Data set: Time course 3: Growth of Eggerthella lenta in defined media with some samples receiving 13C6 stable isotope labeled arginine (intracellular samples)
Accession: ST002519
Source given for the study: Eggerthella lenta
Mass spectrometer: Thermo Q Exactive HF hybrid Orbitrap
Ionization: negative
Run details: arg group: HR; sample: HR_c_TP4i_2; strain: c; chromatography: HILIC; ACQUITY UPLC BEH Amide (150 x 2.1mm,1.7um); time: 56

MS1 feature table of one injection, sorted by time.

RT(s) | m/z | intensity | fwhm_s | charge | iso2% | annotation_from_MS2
576 | 292.9237 | 3.9e5 | 22 | - | - |
576 | 216.9285 | 2.7e5 | 20 | - | - |
577 | 116.9287 | 1.4e6 | 4 | - | - |
579 | 96.9697 | 4.3e6 | 13 | - | - |
580 | 78.9591 | 5.0e5 | 10 | - | - |
585 | 61.9883 | 1.5e6 | 4 | - | - |
585 | 196.8950 | 1.1e6 | 18 | - | - |
585 | 112.9857 | 7.1e5 | 16 | - | - |
585 | 116.0354 | 5.9e5 | 6 | - | - |
585 | 159.9653 | 2.8e5 | 16 | - | - |
590 | 61.9883 | 1.5e6 | 8 | - | - |
590 | 112.9857 | 7.0e5 | 8 | - | - |
594 | 336.9940 | 9.1e5 | 4 | 1 | 9 |
594 | 239.0168 | 5.7e6 | 4 | 1 | 9 | Cystine, C6H12N2O4S2 [M-H]-
594 | 128.0354 | 7.7e5 | 27 | - | - |
595 | 116.0354 | 6.9e5 | 7 | - | - |
595 | 89.0245 | 2.3e5 | 10 | - | - |
596 | 91.0038 | 2.9e6 | 7 | - | - |
597 | 96.9602 | 1.4e7 | 4 | 1 | 4 |
597 | 194.9276 | 9.7e6 | 4 | 1 | 9 |
597 | 259.8397 | 1.4e6 | 4 | - | - |
597 | 216.9096 | 3.7e5 | 4 | - | - |
597 | 61.9882 | 7.4e5 | 7 | - | - |
597 | 196.8855 | 5.3e5 | 4 | - | - |
598 | 231.9318 | 3.1e6 | 31 | - | - |
598 | 100.9337 | 7.5e5 | 42 | - | - |
599 | 187.9420 | 5.5e5 | 30 | - | - |
599 | 232.9315 | 2.9e5 | 32 | - | - |
600 | 96.9696 | 2.1e6 | 13 | - | - |
600 | 78.9591 | 2.4e5 | 5 | - | - |
601 | 61.9883 | 1.3e6 | 4 | - | - |
605 | 115.9209 | 1.1e6 | 5 | - | - |
605 | 96.9602 | 8.4e5 | 8 | - | - |
605 | 194.9466 | 3.2e5 | 20 | - | - |
606 | 91.0038 | 2.6e6 | 14 | - | - |
606 | 115.9208 | 1.3e6 | 59 | - | - |
606 | 144.9235 | 6.9e5 | 63 | - | - |
606 | 89.0245 | 2.2e5 | 18 | - | - |
607 | 112.9857 | 7.0e5 | 45 | - | - |
611 | 116.0354 | 6.5e5 | 26 | - | - |
